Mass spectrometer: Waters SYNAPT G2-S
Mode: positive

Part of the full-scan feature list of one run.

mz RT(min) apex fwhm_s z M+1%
220.179 11.50 3.3e2 75 - -
298.081 11.50 1.8e2 24 - -
372.097 11.50 1.4e2 9 - -
165.091 11.50 1.2e2 6 - -
177.091 11.50 1.2e2 18 - -
258.885 11.52 2.8e2 16 - -
134.973 11.52 2.7e2 4 - -
285.873 11.52 2.1e2 11 - -
174.951 11.52 1.9e2 13 - -
192.980 11.52 1.5e2 10 - -
206.905 11.52 1.4e2 6 - -
190.964 11.52 1.4e2 10 - -
279.153 11.52 8.1e1 5 - -
275.889 11.54 3.7e2 5 - -
130.965 11.54 3.2e2 31 - -
246.902 11.54 2.2e2 7 - -
262.893 11.54 2.2e2 19 - -
140.962 11.54 1.7e2 18 - -
161.869 11.54 1.6e2 11 - -
114.948 11.54 1.6e2 11 - -
144.958 11.54 1.5e2 23 - -
229.861 11.54 1.3e2 7 - -
329.862 11.54 1.2e2 8 - -
220.179 11.57 3.3e2 75 - -
251.121 11.57 1.8e2 34 - -
160.120 11.57 1.5e2 17 - -
175.130 11.57 1.0e2 7 - -
253.144 11.57 9.3e1 7 - -
300.061 11.59 2.1e2 22 - -
203.143 11.59 1.8e2 8 - -
356.069 11.59 1.7e2 13 - -
256.264 11.59 1.2e2 13 - -
205.159 11.61 2.5e2 11 - -
350.875 11.61 1.6e2 17 - -
213.160 11.61 1.6e2 12 - -
186.186 11.61 1.4e2 26 - -
121.028 11.61 1.2e2 7 - -
429.088 11.61 1.1e2 19 - -
149.133 11.61 1.0e2 7 - -
228.178 11.63 3.7e2 25 - -
